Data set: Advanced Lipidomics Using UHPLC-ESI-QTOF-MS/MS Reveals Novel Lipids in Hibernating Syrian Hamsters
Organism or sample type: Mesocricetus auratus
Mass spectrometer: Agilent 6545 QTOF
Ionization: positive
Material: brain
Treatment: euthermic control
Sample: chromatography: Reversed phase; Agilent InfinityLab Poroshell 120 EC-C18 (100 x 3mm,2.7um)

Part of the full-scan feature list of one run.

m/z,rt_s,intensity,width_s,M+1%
892.810,850,7.9e2,9,-
750.753,851,7.6e2,29,-
981.846,851,7.4e2,25,-
950.916,851,7.2e2,8,-
705.015,851,6.7e2,208,-
326.378,852,4.2e3,428,-
445.380,852,1.2e3,364,-
374.328,852,7.6e2,186,-
221.117,852,6.8e2,131,-
349.020,852,6.6e2,35,-
906.858,853,1.2e3,10,64
906.892,853,7.8e2,7,79
109.077,853,6.4e2,10,-
165.138,853,5.8e2,15,-
262.982,853,5.6e2,8,-
167.964,854,7.1e2,27,-
251.185,854,6.1e2,32,-
136.112,854,5.6e2,26,-
454.374,854,5.5e2,13,-
270.968,855,5.8e2,5,-
815.710,857,3.2e3,14,55
836.769,857,2.2e3,15,-
822.838,857,1.3e3,9,69
751.729,857,1.2e3,22,54
128.126,857,1.2e3,15,-
857.700,857,1.0e3,16,60
227.216,857,5.9e2,15,-
484.384,857,5.7e2,18,-
166.123,857,5.5e2,9,-
831.683,858,3.1e3,13,63
862.785,858,1.3e3,17,-
120.984,858,5.4e2,29,-
841.726,859,1.0e3,18,57
774.979,859,5.8e2,9,-
929.828,860,1.2e3,17,-
867.741,860,8.5e2,17,72
883.719,860,7.0e2,11,-
129.107,860,6.9e2,14,-
624.619,860,5.5e2,24,-
903.812,861,3.8e3,16,69
936.864,861,5.9e2,7,76
809.734,861,5.6e2,27,-
440.358,861,5.4e2,17,-
995.860,862,2.7e3,11,65
320.293,862,6.2e2,5,-
341.397,862,5.7e2,33,-
711.547,863,1.3e3,5,-
285.335,863,1.2e3,349,-
392.288,863,1.1e3,184,-
166.159,863,9.1e2,338,-
571.430,863,5.9e2,12,-
930.831,864,9.7e2,16,-
599.461,864,7.5e2,319,-
270.315,864,7.1e2,22,-
172.133,864,6.6e2,17,-
477.030,864,6.2e2,51,-
344.299,864,5.7e2,14,-
345.232,864,5.6e2,9,-
667.644,864,5.6e2,7,-
392.990,865,1.0e3,274,-
181.170,865,6.3e2,60,-
715.011,865,5.9e2,21,-
550.988,865,5.3e2,45,-
920.909,866,1.1e3,12,67
273.183,866,5.9e2,11,-
284.331,867,4.2e3,433,-
172.096,867,7.4e2,20,-
453.165,867,6.5e2,13,-
192.138,867,6.1e2,68,-
521.337,867,6.0e2,39,-
538.949,867,5.7e2,13,-
964.933,868,8.8e2,11,69
765.745,868,7.3e2,26,-
361.365,868,6.0e2,35,-
528.437,868,5.6e2,24,-
454.375,869,5.9e2,6,-
372.346,869,5.5e2,13,-
172.115,870,1.3e3,356,-
177.014,870,6.8e2,73,-
565.967,870,6.5e2,8,-
103.955,870,5.8e2,55,-
506.390,871,1.4e3,415,-
465.388,871,8.1e2,19,-
355.033,871,7.0e2,13,-
850.988,871,5.3e2,11,-
902.816,872,3.2e3,10,-
379.281,872,6.3e2,17,-
702.976,872,5.8e2,11,-
881.756,873,1.7e3,12,59
923.746,873,1.7e3,10,64
897.731,873,1.6e3,11,62
876.801,874,3.6e3,10,-
907.772,874,1.9e3,10,68
443.345,874,1.0e3,349,-
198.185,875,4.1e3,385,-
850.785,875,3.3e3,11,-
871.715,875,1.4e3,13,63
855.740,875,1.3e3,12,79
215.983,875,5.6e2,42,-
439.148,875,5.6e2,15,-
457.289,876,6.0e2,28,-
689.523,876,5.4e2,51,-
230.248,877,1.2e3,165,-
334.223,878,6.0e2,56,-
427.388,879,7.5e2,253,-
644.995,880,1.5e3,317,-
779.760,881,9.1e2,24,-
961.937,881,7.0e2,8,-
523.430,881,5.9e2,15,-
251.186,881,5.8e2,19,-
123.091,881,5.4e2,14,-
450.341,882,9.6e2,324,-
214.983,882,5.8e2,18,-
525.015,882,5.5e2,52,-
367.033,883,7.6e2,273,-
295.011,884,2.6e3,338,-
558.438,884,7.5e2,173,-
498.401,884,6.3e2,62,-
165.138,884,6.3e2,40,-
477.030,884,5.3e2,8,-
116.107,885,6.6e2,32,-
777.780,885,6.4e2,13,-
398.232,886,1.0e3,348,-
485.440,886,7.5e2,116,-
484.382,886,6.5e2,10,-
453.165,886,6.3e2,108,-
613.476,886,6.3e2,49,-
300.289,886,6.2e2,30,-
109.101,886,5.7e2,15,-
978.946,886,5.6e2,9,-
604.978,886,5.5e2,18,-
934.892,887,1.1e3,10,-
210.196,887,8.1e2,334,-
586.463,887,6.7e2,79,-
172.133,887,5.3e2,12,-
226.990,888,1.3e3,33,-
150.127,888,7.0e2,25,-
444.309,888,6.9e2,213,-
890.812,888,5.3e2,16,-
1010.881,889,5.7e2,19,-
153.139,890,4.9e3,419,-
905.827,890,2.2e3,18,-
585.477,890,1.1e3,275,-
549.972,890,7.8e2,30,-
283.012,890,6.6e2,63,-
128.126,891,1.3e3,16,-
393.298,891,7.6e2,174,-
166.123,891,5.9e2,14,-
850.869,891,5.4e2,7,-
843.741,892,1.5e3,16,57
864.800,892,9.1e2,21,-
136.112,892,6.3e2,16,-
484.411,892,6.1e2,39,-
838.785,893,3.4e3,18,56
906.833,893,1.5e3,19,-
859.715,893,1.3e3,16,67
169.967,893,1.2e3,220,-
454.374,893,6.6e2,60,-
383.028,893,5.4e2,25,-
351.194,893,5.4e2,37,-
108.081,893,5.3e2,7,-
931.844,894,1.2e3,19,81
493.025,894,1.1e3,327,-
226.992,894,1.0e3,16,-
673.026,894,6.8e2,242,-
215.983,894,6.5e2,30,-
337.180,895,8.0e2,68,-
1009.877,895,7.9e2,28,-
547.999,895,5.3e2,18,-
114.111,896,1.9e3,380,-
151.122,896,9.5e2,27,-
101.060,896,7.5e2,55,-
334.223,896,6.3e2,18,-
358.367,896,5.8e2,22,-
436.385,896,5.6e2,23,-
898.972,896,5.4e2,13,-
220.170,896,5.4e2,18,-
465.332,897,8.9e2,94,-
594.982,897,7.3e2,308,-
415.273,897,7.2e2,202,-
162.113,897,7.1e2,117,-
797.017,897,6.0e2,102,-
617.006,897,5.6e2,16,-
824.516,897,5.6e2,17,-
393.008,898,1.0e3,276,-
585.445,898,5.5e2,8,-
144.102,899,7.7e2,31,-
167.964,899,6.8e2,117,-
829.004,899,5.3e2,10,-
768.986,900,1.3e3,310,-
300.289,900,7.1e2,21,-
126.128,901,2.5e3,364,-
948.942,901,1.2e3,9,67
800.974,901,7.6e2,247,-
639.001,901,6.9e2,165,-
466.373,901,6.1e2,7,-
992.963,902,7.6e2,14,70
344.298,902,6.6e2,25,-
790.587,903,6.1e2,64,-
157.975,903,5.9e2,40,-
